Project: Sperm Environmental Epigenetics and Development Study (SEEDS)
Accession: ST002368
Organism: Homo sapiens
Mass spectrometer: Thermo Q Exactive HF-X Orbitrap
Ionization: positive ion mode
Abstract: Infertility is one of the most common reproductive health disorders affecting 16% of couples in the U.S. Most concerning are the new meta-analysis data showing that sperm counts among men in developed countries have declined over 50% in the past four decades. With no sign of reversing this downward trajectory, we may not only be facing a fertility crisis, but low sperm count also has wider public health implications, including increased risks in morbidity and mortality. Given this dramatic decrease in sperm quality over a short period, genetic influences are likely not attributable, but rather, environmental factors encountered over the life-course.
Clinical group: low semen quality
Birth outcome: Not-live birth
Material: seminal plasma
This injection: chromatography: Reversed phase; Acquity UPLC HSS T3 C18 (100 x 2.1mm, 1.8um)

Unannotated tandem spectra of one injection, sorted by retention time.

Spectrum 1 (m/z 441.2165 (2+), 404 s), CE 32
148.0607 | 999;
136.0759 | 817;
84.0446 | 695;
102.0551 | 689;
235.1443 | 545;
130.0502 | 499;
263.1393 | 396;
84.0807 | 319;
86.0964 | 314;
129.1017 | 295;
463.3192 | 228;
72.0812 | 222;
259.0904 | 184;
110.0717 | 179;
242.1481 | 173;
212.1042 | 120;
241.0832 | 118;
231.0987 | 110;
325.1875 | 99;
445.3086 | 98;
376.2298 | 98;
101.0712 | 94;
74.0601 | 91;
213.0878 | 80;
195.0774 | 77;
70.0652 | 75;
587.3204 | 74;
203.1031 | 73;
131.1179 | 73;
294.1651 | 70;
432.2456 | 69;
167.0824 | 67;
88.0394 | 67;
134.0455 | 61;
464.3195 | 60;
148.0874 | 59

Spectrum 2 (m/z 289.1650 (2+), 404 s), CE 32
240.1537 | 999;
271.1534 | 637;
81.0699 | 633;
249.1616 | 518;
86.0964 | 506;
280.1736 | 447;
226.1560 | 384;
262.1502 | 370;
84.0809 | 346;
114.1029 | 303;
99.0806 | 265;
461.2336 | 244;
70.0654 | 219;
240.6553 | 219;
271.6581 | 217;
248.1548 | 217;
110.0724 | 191;
419.1236 | 174;
262.6540 | 169;
373.1303 | 158;
302.7764 | 149;
184.0391 | 144;
69.0698 | 141;
280.6729 | 140;
55.0549 | 140;
253.1397 | 137;
328.1967 | 136;
249.6622 | 130;
107.0503 | 127;
271.0923 | 126;
199.1176 | 115;
226.6579 | 111;
174.0563 | 107;
216.1339 | 102;
227.1652 | 99;
86.7874 | 96

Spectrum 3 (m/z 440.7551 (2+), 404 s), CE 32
148.0607 | 999;
136.0761 | 923;
84.0443 | 875;
102.0550 | 787;
235.1447 | 559;
130.0501 | 530;
440.7531 | 517;
84.0808 | 413;
86.0963 | 409;
110.0716 | 403;
263.1403 | 353;
129.1022 | 326;
463.3212 | 267;
72.0812 | 225;
241.0825 | 219;
70.0654 | 168;
212.1035 | 168;
231.0987 | 162;
259.0937 | 159;
325.1922 | 138;
432.2511 | 134;
242.1500 | 131;
101.0710 | 122;
74.0605 | 121;
88.0393 | 110;
156.0777 | 108;
213.0889 | 96;
431.7489 | 94;
423.2070 | 92;
203.1042 | 91;
376.2296 | 83;
131.1178 | 82;
445.3071 | 82;
166.4808 | 78;
195.0779 | 77;
167.0808 | 71

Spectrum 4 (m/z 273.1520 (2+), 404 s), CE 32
258.9008 | 999;
81.0701 | 462;
202.9114 | 443;
156.0777 | 274;
264.1503 | 266;
230.9091 | 210;
99.0807 | 209;
255.1419 | 201;
110.0717 | 191;
218.8698 | 179;
429.2158 | 178;
220.8858 | 168;
213.0998 | 165;
240.8904 | 145;
202.8753 | 105;
195.0906 | 101;
215.1132 | 100;
84.0807 | 84;
216.8921 | 78;
164.9003 | 75;
292.1584 | 72;
264.6457 | 71;
259.9044 | 65;
51.8207 | 62;
51.9404 | 59;
61.3469 | 51

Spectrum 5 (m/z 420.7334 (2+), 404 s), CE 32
110.0717 | 999;
120.0809 | 833;
84.0446 | 732;
136.0752 | 473;
84.0804 | 430;
129.1025 | 393;
610.3646 | 290;
70.0654 | 277;
231.1110 | 276;
74.0604 | 228;
101.0710 | 206;
72.0808 | 187;
203.1014 | 178;
415.7146 | 143;
182.0814 | 142;
481.3264 | 138;
456.5788 | 133;
165.0532 | 121;
102.0555 | 120;
411.2307 | 119;
86.0967 | 108;
456.2408 | 107;
437.2081 | 105;
415.4636 | 100;
230.1283 | 90;
156.0774 | 90;
366.2076 | 89;
185.0987 | 87;
488.4641 | 86;
516.2314 | 78;
319.1391 | 75;
130.4749 | 75;
61.1349 | 66;
121.0861 | 63

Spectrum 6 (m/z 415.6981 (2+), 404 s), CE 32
129.1023 | 999;
255.1724 | 522;
86.0965 | 500;
72.0809 | 468;
211.1802 | 467;
156.1021 | 464;
548.2686 | 409;
98.0966 | 376;
84.0810 | 303;
186.1242 | 233;
530.2627 | 204;
142.0864 | 185;
110.0717 | 176;
419.2257 | 165;
84.0447 | 163;
112.1123 | 157;
532.2634 | 152;
102.0552 | 136;
393.7164 | 115;
402.1966 | 115;
234.1102 | 113;
147.0766 | 105;
549.2692 | 94;
130.0507 | 83;
271.1302 | 80;
315.1671 | 80;
297.1551 | 80;
407.2224 | 74;
283.1663 | 73;
239.1773 | 73;
384.1842 | 71;
362.2030 | 69;
256.1744 | 69;
227.1384 | 64;
70.0653 | 62;
156.0761 | 57

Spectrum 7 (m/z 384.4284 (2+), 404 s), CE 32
84.0444 | 999;
271.1399 | 917;
110.0718 | 894;
368.4151 | 885;
156.0762 | 468;
294.9577 | 451;
378.1421 | 440;
81.0696 | 438;
368.9130 | 398;
325.1761 | 395;
279.1696 | 363;
208.8843 | 358;
276.9471 | 336;
322.9536 | 322;
202.8722 | 286;
325.6623 | 284;
367.9174 | 262;
304.9402 | 255;
326.1699 | 254;
86.0960 | 251;
203.8779 | 250;
84.0803 | 250;
218.8670 | 241;
102.0548 | 238;
308.9395 | 235;
99.0799 | 224;
374.7038 | 218;
190.8753 | 218;
72.0812 | 217;
373.8129 | 204;
347.6771 | 201;
467.9056 | 196;
70.0651 | 189;
289.2161 | 181;
252.0719 | 180;
220.8824 | 171

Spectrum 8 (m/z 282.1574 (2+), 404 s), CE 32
300.0606 | 999;
223.0944 | 921;
253.8773 | 598;
81.0703 | 358;
110.0724 | 328;
213.0980 | 281;
99.0808 | 265;
273.6725 | 243;
448.2588 | 232;
288.2039 | 221;
284.0297 | 213;
84.0805 | 207;
301.0608 | 182;
156.0786 | 181;
264.1523 | 168;
264.6638 | 155;
61.6972 | 122;
78.4650 | 120;
436.2832 | 120;
69.1042 | 119;
533.6846 | 115;
244.6962 | 104

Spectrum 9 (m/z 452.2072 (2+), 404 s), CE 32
136.0757 | 999;
641.2763 | 426;
235.1433 | 408;
110.0716 | 304;
72.0810 | 129;
512.2357 | 98;
740.3353 | 94;
86.0968 | 92;
642.2706 | 82;
263.1398 | 76;
129.1029 | 72;
84.0809 | 70;
137.0797 | 68;
84.0442 | 66;
74.0601 | 62;
119.0487 | 61;
70.0654 | 51;
91.0544 | 47;
528.2014 | 47;
236.1472 | 43;
130.0497 | 36;
429.8049 | 36;
337.1841 | 32;
466.2225 | 30;
443.2498 | 29;
422.2172 | 29;
81.0705 | 28;
256.1724 | 28;
513.2299 | 27;
120.0810 | 26;
172.6864 | 26;
86.8086 | 26;
102.0551 | 25;
446.2350 | 25;
424.2609 | 25;
247.1056 | 25

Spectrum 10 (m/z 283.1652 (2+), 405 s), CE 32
285.0097 | 999;
81.0699 | 609;
301.0567 | 585;
99.0810 | 394;
209.0802 | 302;
213.0968 | 282;
110.0711 | 254;
274.6734 | 216;
84.0811 | 214;
273.6673 | 186;
156.0780 | 165;
60.0447 | 160;
268.9851 | 150;
265.6648 | 141;
265.1557 | 136;
273.9970 | 130;
70.0658 | 114;
256.1577 | 112;
187.6691 | 110

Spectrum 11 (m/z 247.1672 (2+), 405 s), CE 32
199.1464 | 999;
190.1413 | 415;
84.0807 | 266;
351.2295 | 255;
199.6465 | 217;
208.1526 | 203;
55.0545 | 173;
222.1492 | 168;
93.0704 | 163;
306.2073 | 162;
164.1081 | 108;
150.1102 | 101;
165.1158 | 98;
206.1546 | 95;
178.1247 | 89;
389.2450 | 88;
343.2391 | 81;
111.0804 | 78;
190.6404 | 77;
215.1613 | 77;
232.9254 | 65;
200.9437 | 62;
143.1042 | 60;
204.9329 | 60;
169.1184 | 57;
83.0856 | 54;
214.9632 | 52;
199.1861 | 52;
371.2322 | 51;
172.6218 | 51;
305.2197 | 50;
137.1023 | 48;
184.9139 | 47;
183.9116 | 47;
288.1970 | 46;
208.6569 | 46

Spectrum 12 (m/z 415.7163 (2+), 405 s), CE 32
129.1023 | 999;
86.0967 | 582;
110.0716 | 470;
72.0811 | 457;
255.1718 | 453;
211.1818 | 418;
156.1021 | 412;
98.0965 | 410;
84.0807 | 386;
548.2697 | 374;
186.1239 | 279;
112.1123 | 245;
84.0446 | 194;
419.2284 | 161;
530.2588 | 131;
388.0971 | 123;
407.2259 | 119;
147.0770 | 106;
130.0501 | 94;
142.0853 | 87;
70.0654 | 87;
227.1397 | 87;
389.9597 | 80;
402.2008 | 78;
234.1117 | 75;
315.1658 | 74;
239.1758 | 73;
384.1895 | 72;
532.2642 | 72;
209.1303 | 66;
102.0550 | 64;
302.7872 | 63;
455.2530 | 59;
297.1575 | 58;
88.0401 | 55;
188.1551 | 55

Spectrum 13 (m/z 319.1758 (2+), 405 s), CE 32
309.6793 | 999;
110.0716 | 627;
156.0770 | 480;
267.1089 | 435;
292.1582 | 434;
249.0974 | 356;
310.1818 | 342;
84.0440 | 260;
300.6862 | 256;
289.2138 | 219;
220.8835 | 162;
84.0806 | 159;
218.8690 | 156;
102.0547 | 155;
70.0654 | 154;
221.1032 | 151;
202.8739 | 131;
231.6390 | 128;
175.1193 | 125;
322.9506 | 121;
292.6615 | 112;
159.1173 | 108;
310.6814 | 94;
112.0870 | 92;
81.0699 | 90;
166.0613 | 87;
278.1618 | 81;
444.2782 | 80;
304.9416 | 74;
197.6102 | 74;
257.1223 | 71;
253.6318 | 68;
285.1192 | 67;
301.6752 | 65;
69.0700 | 64;
176.0815 | 64

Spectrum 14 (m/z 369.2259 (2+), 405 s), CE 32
360.2192 | 999;
110.0712 | 991;
360.7238 | 514;
385.2211 | 502;
351.2122 | 452;
147.1169 | 434;
84.0808 | 398;
129.1028 | 360;
74.0601 | 337;
351.7191 | 215;
248.1528 | 211;
135.1167 | 190;
119.0856 | 184;
81.0697 | 179;
87.0555 | 178;
149.1329 | 170;
426.2755 | 170;
136.0869 | 164;
161.1344 | 163;
105.0707 | 161;
84.0446 | 153;
266.1601 | 150;
120.0654 | 148;
112.1131 | 148;
95.0863 | 143;
302.7980 | 143;
333.6633 | 130;
70.0285 | 122;
75.3241 | 106

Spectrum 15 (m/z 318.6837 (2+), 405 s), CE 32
309.6807 | 999;
110.0715 | 730;
156.0768 | 586;
318.6812 | 569;
310.1793 | 445;
292.1602 | 427;
249.0980 | 400;
267.1091 | 296;
300.6865 | 291;
84.0443 | 242;
220.8838 | 225;
84.0807 | 221;
221.1020 | 216;
218.8686 | 207;
289.2167 | 185;
175.1190 | 165;
70.0656 | 164;
202.8735 | 138;
291.1533 | 132;
322.9491 | 125;
299.2015 | 121;
231.6391 | 117;
112.0869 | 105;
81.0704 | 100;
176.0808 | 98;
304.9406 | 93;
315.1999 | 92;
309.1734 | 91;
102.0550 | 87;
301.1808 | 81;
159.1161 | 77;
444.2892 | 76;
105.0690 | 75;
133.1015 | 73;
277.1576 | 69;
124.8508 | 69

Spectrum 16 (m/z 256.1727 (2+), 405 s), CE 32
242.9294 | 999;
196.9200 | 698;
199.1458 | 529;
241.9490 | 318;
214.9316 | 301;
84.0808 | 259;
183.9142 | 246;
302.7946 | 211;
190.1416 | 204;
224.9189 | 203;
260.9395 | 196;
223.9392 | 184;
299.0401 | 174;
242.0392 | 166;
57.0979 | 156;
227.9386 | 153;
168.9283 | 150;
107.7429 | 131

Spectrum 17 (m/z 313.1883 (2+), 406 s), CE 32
299.0616 | 999;
281.0526 | 205;
91.0541 | 180;
271.1686 | 156;
149.0229 | 119;
304.1732 | 107;
300.0637 | 84;
295.1699 | 80;
283.0316 | 79;
297.0502 | 66;
226.1351 | 50;
286.1732 | 48;
110.0714 | 48;
81.0698 | 47;
259.1697 | 46;
271.6715 | 40;
299.1398 | 35;
85.0295 | 34;
265.1689 | 33;
304.6805 | 30;
296.9616 | 28;
302.8410 | 28;
88.0390 | 27;
272.1800 | 26;
255.6678 | 26;
90.0524 | 26;
182.0502 | 25;
70.0653 | 24;
96.5076 | 23;
107.6089 | 22;
51.2237 | 21

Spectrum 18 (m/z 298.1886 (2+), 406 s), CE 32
300.0619 | 999;
271.1664 | 220;
282.0523 | 213;
284.0296 | 186;
84.0809 | 128;
301.0618 | 124;
227.6566 | 122;
280.1774 | 118;
281.0492 | 115;
248.1667 | 108;
81.0696 | 94;
87.0552 | 84;
271.6678 | 73;
262.1609 | 71;
266.0189 | 66;
481.3258 | 65;
298.1880 | 64;
218.6503 | 64;
236.1624 | 54;
259.1578 | 53;
241.6532 | 51;
280.6746 | 47;
289.6767 | 46;
283.0338 | 46;
99.0802 | 45;
268.0010 | 45;
289.1832 | 45;
97.0282 | 44;
236.6593 | 44;
88.0395 | 43;
210.1386 | 39;
248.6662 | 38;
250.6588 | 36;
83.0857 | 33;
480.2786 | 33;
257.1709 | 33

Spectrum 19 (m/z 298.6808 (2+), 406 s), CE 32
301.0592 | 999;
281.0512 | 670;
271.1678 | 371;
283.0414 | 328;
282.0511 | 297;
284.0294 | 262;
248.1641 | 219;
227.6573 | 203;
84.0809 | 190;
280.1772 | 172;
262.1633 | 162;
81.0699 | 155;
285.0251 | 146;
271.6703 | 146;
481.3231 | 122;
87.0550 | 118;
99.0806 | 110;
259.6611 | 110;
88.0392 | 109;
280.6748 | 108;
289.6752 | 103;
289.1799 | 103;
97.0278 | 99;
266.0208 | 98;
241.6551 | 96;
267.0110 | 94;
248.6660 | 86;
228.1587 | 84;
399.3082 | 82;
210.1408 | 81;
99.0080 | 80;
265.0229 | 73;
417.3200 | 69;
213.6604 | 67;
262.6615 | 67;
480.2716 | 65

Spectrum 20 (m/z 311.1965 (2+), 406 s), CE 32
301.6832 | 999;
296.9153 | 556;
292.6788 | 553;
70.0655 | 485;
84.0808 | 429;
302.1833 | 414;
208.8857 | 359;
288.1951 | 329;
218.8679 | 290;
146.9748 | 286;
284.8806 | 281;
110.0716 | 247;
96.9369 | 243;
156.0781 | 242;
143.9416 | 241;
225.0462 | 234;
206.8672 | 227;
245.0923 | 215;
302.6773 | 209;
56.4043 | 193;
89.8329 | 184

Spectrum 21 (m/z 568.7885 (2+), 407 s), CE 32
568.7884 | 999;
212.1395 | 613;
897.4449 | 382;
240.1343 | 376;
156.0769 | 338;
110.0713 | 305;
798.3717 | 206;
113.0709 | 201;
898.4449 | 120;
669.3326 | 109;
195.1127 | 91;
538.7524 | 90;
760.3832 | 88;
114.0554 | 86;
560.2794 | 77;
201.1233 | 68;
141.0662 | 67;
241.1310 | 67;
547.2640 | 61;
799.3837 | 60;
229.1191 | 58;
213.1248 | 54;
239.1509 | 52;
152.0707 | 51;
981.4958 | 50;
532.2778 | 49;
661.3134 | 49;
251.1404 | 48;
249.0989 | 43;
112.0876 | 43;
98.0970 | 42;
907.4342 | 41;
267.1087 | 38;
339.2050 | 38;
88.0392 | 36;
539.2612 | 36

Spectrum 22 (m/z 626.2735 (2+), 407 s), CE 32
110.0715 | 999;
626.2769 | 538;
209.1396 | 263;
201.1239 | 242;
473.7049 | 197;
237.1347 | 172;
752.7237 | 155;
101.0711 | 134;
752.3904 | 132;
164.1176 | 111;
753.0518 | 109;
566.7422 | 94;
159.0924 | 85;
132.1025 | 80;
129.1022 | 78;
474.2057 | 70;
253.0922 | 68;
710.0327 | 63;
715.7083 | 62;
709.7083 | 61;
567.2444 | 54;
753.3839 | 54;
229.1179 | 53;
552.7448 | 53;
694.3139 | 52;
1015.4205 | 51;
715.3770 | 50;
710.3077 | 49;
617.2746 | 45;
716.0441 | 45;
352.1599 | 44;
136.0748 | 43;
138.0668 | 42;
343.1636 | 39;
166.0973 | 38;
946.4143 | 38

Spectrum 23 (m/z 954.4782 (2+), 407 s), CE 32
932.4777 | 999;
932.9765 | 827;
223.1441 | 345;
933.4699 | 285;
213.1597 | 137;
755.8699 | 121;
241.1547 | 107;
756.3604 | 72;
1510.6990 | 67;
923.9669 | 45;
812.4236 | 45;
195.1491 | 45;
1511.6957 | 41;
923.4541 | 39;
768.8769 | 35;
167.1541 | 34;
924.4542 | 32;
336.2281 | 31;
224.1482 | 29;
332.1946 | 28;
261.1557 | 28;
216.0979 | 27;
295.1407 | 24;
442.1873 | 24;
769.3718 | 23;
675.3789 | 21

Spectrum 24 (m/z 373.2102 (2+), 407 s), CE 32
110.0715 | 999;
373.2093 | 624;
351.2151 | 354;
156.0771 | 338;
364.2045 | 252;
342.2106 | 209;
546.3541 | 126;
351.7165 | 101;
518.3604 | 94;
328.2119 | 88;
151.1229 | 72;
350.2083 | 60;
364.7216 | 54;
110.0960 | 53;
167.1182 | 46;
342.7109 | 43;
564.3685 | 42;
547.3519 | 41;
352.2493 | 41;
95.0603 | 41;
83.0603 | 39;
341.2027 | 39;
84.0808 | 37;
461.3397 | 33;
319.2059 | 32;
111.0746 | 32;
418.2931 | 32;
435.3215 | 31;
503.3137 | 28;
93.0450 | 27;
328.7091 | 21

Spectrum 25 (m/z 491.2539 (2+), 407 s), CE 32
110.0715 | 999;
447.3056 | 920;
86.0964 | 878;
84.0445 | 769;
70.0653 | 625;
84.0809 | 579;
129.1024 | 559;
331.2203 | 451;
201.1235 | 377;
101.0710 | 363;
227.1396 | 329;
223.1446 | 314;
469.2579 | 280;
112.1121 | 259;
330.2172 | 256;
446.2972 | 188;
469.7587 | 127;
102.0551 | 107;
336.2285 | 107;
241.1562 | 107;
202.1271 | 106;
213.1608 | 106;
72.0810 | 105;
255.1355 | 96;
132.1028 | 92;
88.0393 | 88;
197.1288 | 88;
130.0866 | 84;
266.1591 | 83;
129.0664 | 82;
156.1029 | 80;
248.1588 | 77;
426.1602 | 76;
236.1641 | 74;
683.3704 | 74;
354.2388 | 74

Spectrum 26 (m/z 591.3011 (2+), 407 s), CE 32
591.3019 | 999;
129.1024 | 512;
493.2908 | 278;
84.0809 | 236;
792.4044 | 125;
262.1398 | 112;
920.4659 | 111;
636.3128 | 108;
240.1340 | 106;
84.0445 | 105;
693.3347 | 96;
764.4074 | 86;
582.7921 | 72;
101.0710 | 71;
582.2954 | 71;
494.2940 | 52;
392.2437 | 52;
564.3269 | 51;
239.1510 | 47;
539.2967 | 46;
921.4645 | 45;
793.4042 | 41;
475.2813 | 36;
521.2859 | 36;
364.2512 | 31;
245.1137 | 29;
694.3394 | 28;
110.0717 | 26;
637.3126 | 26;
765.4142 | 25;
892.4698 | 24;
346.2393 | 23;
222.1228 | 22;
130.1059 | 22;
373.1715 | 22;
546.2917 | 21

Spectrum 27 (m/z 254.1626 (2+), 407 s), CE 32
236.1526 | 999;
245.1582 | 859;
114.1030 | 552;
81.0700 | 490;
223.1615 | 477;
214.1560 | 356;
236.6533 | 276;
245.6588 | 257;
167.1178 | 251;
99.0807 | 188;
70.0653 | 188;
158.1124 | 176;
240.9371 | 175;
288.1952 | 170;
187.1156 | 156;
254.1617 | 153;
347.2421 | 148;
69.0703 | 120;
214.6589 | 117;
180.1083 | 115;
223.6644 | 105;
168.1266 | 105;
188.1217 | 100;
230.6360 | 96;
207.1334 | 85;
72.0809 | 85;
100.0763 | 84;
172.1109 | 79;
81.4284 | 78;
145.0848 | 76;
119.0862 | 68

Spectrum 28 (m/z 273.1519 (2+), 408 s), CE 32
156.0769 | 999;
213.0978 | 955;
110.0714 | 819;
258.9004 | 621;
297.1841 | 500;
264.1500 | 468;
195.0872 | 378;
81.0697 | 351;
315.1960 | 348;
167.0924 | 308;
202.9121 | 255;
255.1390 | 231;
99.0803 | 210;
178.0609 | 158;
218.8695 | 145;
230.9076 | 139;
220.8830 | 132;
240.8904 | 110;
122.0711 | 101;
264.6503 | 99;
429.2045 | 97;
246.1433 | 96;
263.6178 | 90;
159.1156 | 87;
201.1285 | 85;
216.8933 | 81;
202.8738 | 77;
302.7786 | 76;
470.2679 | 76;
235.6378 | 76;
93.0700 | 73;
111.0784 | 70;
292.1533 | 69;
316.1967 | 67;
150.0663 | 67;
181.1040 | 67

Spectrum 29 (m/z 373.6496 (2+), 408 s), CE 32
110.0714 | 999;
156.0770 | 310;
351.2149 | 300;
342.2095 | 203;
351.7177 | 153;
364.2023 | 131;
546.3511 | 102;
342.7141 | 98;
364.7088 | 71;
518.3686 | 63;
151.1233 | 61;
328.2126 | 53;
352.2376 | 48;
418.2948 | 46;
95.0599 | 45;
110.0979 | 42;
83.0600 | 42;
547.3560 | 40;
350.2088 | 40;
503.3133 | 40;
111.0742 | 40;
167.1180 | 39;
564.3604 | 38;
93.0446 | 35;
461.3355 | 33;
84.0804 | 33;
435.3221 | 32;
319.2104 | 30;
366.8553 | 28;
157.0795 | 27;
112.0861 | 26;
519.3572 | 24;
70.0656 | 23;
230.1288 | 23;
365.2104 | 23;
120.0809 | 22

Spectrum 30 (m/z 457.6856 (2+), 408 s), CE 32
201.1235 | 999;
110.0714 | 299;
86.0965 | 242;
686.2533 | 175;
253.0931 | 134;
156.1019 | 120;
88.0394 | 98;
229.1186 | 89;
141.1024 | 83;
482.1616 | 72;
202.1269 | 62;
349.1272 | 55;
183.1131 | 51;
367.1349 | 47;
159.0923 | 43;
687.2563 | 43;
188.0705 | 41;
235.0824 | 36;
350.1099 | 30;
368.1215 | 29;
669.2319 | 25;
572.2040 | 23;
184.0966 | 22;
156.0761 | 21;
225.0995 | 20

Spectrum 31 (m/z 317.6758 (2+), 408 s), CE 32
249.0980 | 999;
110.0715 | 878;
267.1083 | 870;
156.0767 | 642;
315.1952 | 635;
221.1027 | 603;
297.1854 | 594;
299.6663 | 536;
290.6606 | 491;
291.1566 | 473;
84.0445 | 335;
176.0822 | 283;
248.1138 | 263;
266.1224 | 261;
300.1636 | 261;
308.6725 | 250;
130.0664 | 227;
333.2068 | 213;
220.1203 | 199;
201.1272 | 174;
129.0677 | 164;
599.3128 | 161;
308.1919 | 137;
298.1880 | 128;
317.6802 | 119;
581.2995 | 117;
93.0702 | 116;
279.1762 | 110;
309.1764 | 110;
185.0966 | 107;
83.0607 | 105;
470.2644 | 100;
69.0702 | 100;
217.1221 | 99;
159.1173 | 96;
188.0705 | 94

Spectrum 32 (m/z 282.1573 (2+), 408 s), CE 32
213.0975 | 999;
156.0773 | 849;
110.0712 | 616;
297.1852 | 547;
300.0619 | 449;
195.0867 | 413;
315.1928 | 344;
167.0922 | 339;
264.1487 | 298;
288.2023 | 195;
253.8804 | 177;
232.1409 | 173;
81.0699 | 171;
178.0606 | 148;
272.6164 | 138;
99.0800 | 137;
225.0572 | 135;
122.0712 | 128;
70.0650 | 113;
273.6694 | 111;
284.0278 | 103;
175.1197 | 97;
129.0693 | 82;
93.0695 | 78;
285.0104 | 75;
181.1045 | 72;
189.1285 | 71;
87.6473 | 68;
279.1747 | 67;
95.0615 | 67;
131.0854 | 65;
86.0971 | 64;
84.4999 | 62;
159.1168 | 60;
79.0552 | 55;
53.2011 | 50

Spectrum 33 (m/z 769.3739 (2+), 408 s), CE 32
769.3764 | 999;
110.0714 | 302;
657.3135 | 249;
623.3263 | 189;
129.1025 | 131;
657.8163 | 97;
235.1189 | 86;
204.1344 | 75;
389.2132 | 73;
157.0975 | 71;
526.2684 | 63;
224.1027 | 58;
185.0926 | 50;
760.3738 | 48;
760.8657 | 46;
985.4944 | 45;
156.0764 | 40;
207.1242 | 40;
329.1448 | 40;
136.0759 | 37;
167.0818 | 34;
1216.5688 | 32;
915.4458 | 32;
624.3301 | 32;
1129.5155 | 31;
311.1345 | 30;
301.1490 | 29;
565.2734 | 28;
242.1157 | 28;
544.2417 | 27;
166.0619 | 26;
240.1359 | 26;
216.0996 | 26;
553.2628 | 26;
195.0891 | 25;
548.2953 | 25

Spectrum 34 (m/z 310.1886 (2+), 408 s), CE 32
301.1832 | 999;
84.0809 | 551;
292.1789 | 447;
301.6843 | 372;
147.0775 | 197;
136.0768 | 165;
292.6771 | 160;
110.0712 | 128;
130.0500 | 119;
287.1866 | 110;
473.2633 | 91;
278.1799 | 86;
81.0697 | 85;
454.2709 | 83;
300.6586 | 78;
84.0441 | 68;
283.6660 | 60;
255.1759 | 59;
358.2394 | 56;
99.0793 | 54;
283.1728 | 53;
264.1845 | 52;
455.2570 | 50;
340.2281 | 47;
287.6898 | 43;
101.0712 | 41;
293.1158 | 38;
302.7967 | 37;
129.1044 | 37;
164.0703 | 35;
212.1489 | 34;
284.1678 | 32;
270.1724 | 32;
85.0835 | 31;
296.9109 | 31;
96.4489 | 30

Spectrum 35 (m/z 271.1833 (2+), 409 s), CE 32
237.1600 | 999;
246.1649 | 539;
248.5893 | 459;
114.1030 | 403;
239.5847 | 352;
215.1648 | 350;
187.0730 | 271;
86.0964 | 262;
237.6614 | 239;
168.1251 | 225;
224.1692 | 223;
203.5732 | 184;
278.2108 | 182;
70.0654 | 156;
337.2579 | 143;
93.0701 | 137;
228.1557 | 132;
249.0911 | 123;
243.0288 | 118;
240.0840 | 115;
246.6671 | 113;
188.1224 | 112;
178.0693 | 107;
156.1015 | 107;
212.5782 | 102;
205.0744 | 92;
253.1167 | 91;
169.0614 | 89;
215.6648 | 89;
225.0177 | 89;
83.0851 | 85;
166.0862 | 75;
167.1170 | 74;
159.1188 | 73;
181.1149 | 72;
166.1277 | 70

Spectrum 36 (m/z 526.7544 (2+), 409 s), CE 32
110.0715 | 999;
394.1518 | 529;
301.1115 | 461;
504.7599 | 439;
98.0963 | 403;
217.0907 | 293;
216.0886 | 261;
84.0441 | 245;
129.1021 | 230;
197.1636 | 229;
634.3271 | 222;
84.0808 | 215;
393.1502 | 208;
633.9859 | 189;
300.1103 | 188;
505.2603 | 156;
156.0777 | 151;
86.0968 | 147;
157.0619 | 146;
784.3542 | 144;
522.0084 | 138;
102.0555 | 134;
115.0513 | 125;
666.6671 | 124;
521.7607 | 120;
666.3282 | 102;
634.6587 | 102;
482.2103 | 99;
451.5331 | 97;
106.0503 | 97;
672.0007 | 96;
240.0903 | 88;
202.0834 | 87;
74.0601 | 85;
241.0914 | 85;
216.1315 | 83

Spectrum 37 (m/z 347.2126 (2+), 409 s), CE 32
213.0975 | 999;
110.0714 | 733;
197.0981 | 501;
156.0767 | 358;
329.2019 | 318;
338.2076 | 301;
188.5847 | 279;
315.1981 | 260;
297.1816 | 151;
84.0809 | 125;
195.0869 | 125;
338.7074 | 121;
367.2119 | 118;
333.2032 | 118;
197.5984 | 116;
176.0847 | 107;
214.1005 | 103;
114.1027 | 98;
320.1952 | 97;
320.6928 | 88;
136.0764 | 87;
329.6986 | 85;
324.1358 | 81;
231.1378 | 79;
201.1290 | 76;
167.5785 | 74;
187.1113 | 67;
167.0886 | 67;
84.0443 | 66;
216.2052 | 60;
279.1104 | 57;
181.0994 | 54;
93.0698 | 54;
159.1181 | 53;
131.8080 | 50;
316.1970 | 49

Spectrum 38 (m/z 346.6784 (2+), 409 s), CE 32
213.0972 | 999;
110.0715 | 818;
197.0959 | 477;
329.2024 | 299;
315.1993 | 298;
297.1878 | 246;
156.0766 | 245;
338.2090 | 230;
188.5861 | 183;
114.1040 | 153;
320.1964 | 147;
367.2081 | 135;
187.1096 | 126;
339.8692 | 123;
176.0830 | 115;
195.0880 | 113;
84.0447 | 112;
333.2069 | 105;
340.2019 | 104;
328.6724 | 92;
72.0811 | 91;
84.0810 | 86;
99.0809 | 84;
81.0696 | 77;
316.2003 | 75;
138.0676 | 73;
93.0701 | 72;
337.1762 | 70;
130.0498 | 65;
279.1086 | 64;
215.1079 | 63;
298.1887 | 63;
181.0994 | 63;
167.0888 | 61;
149.0961 | 60;
231.1371 | 60

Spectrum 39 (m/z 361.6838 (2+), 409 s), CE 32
249.1234 | 999;
120.0810 | 824;
130.0498 | 369;
243.1406 | 174;
86.0966 | 171;
110.0715 | 153;
84.0445 | 138;
315.1953 | 71;
226.6503 | 54;
297.1842 | 54;
479.3062 | 49;
87.0553 | 48;
225.0997 | 47;
216.0888 | 46;
300.1096 | 41;
593.3483 | 38;
353.1914 | 33;
84.0810 | 33;
433.3124 | 32;
288.6659 | 32;
88.0394 | 29;
415.2942 | 26;
258.6543 | 26;
250.1446 | 25;
120.0609 | 25;
235.6589 | 24;
333.2033 | 23;
233.1629 | 23;
279.1728 | 21;
352.6896 | 21;
74.0597 | 21

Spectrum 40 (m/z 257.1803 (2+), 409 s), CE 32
242.9282 | 999;
224.9199 | 299;
162.8988 | 234;
216.9122 | 174;
243.0181 | 123;
223.1558 | 120;
84.0816 | 120;
214.1528 | 116;
84.9600 | 115;
260.9430 | 115;
182.9080 | 109;
214.9371 | 105;
227.4530 | 104;
302.8054 | 93;
198.9026 | 87;
290.3892 | 83;
382.1452 | 78;
233.6169 | 76;
200.9198 | 75;
206.0478 | 72;
93.4355 | 71
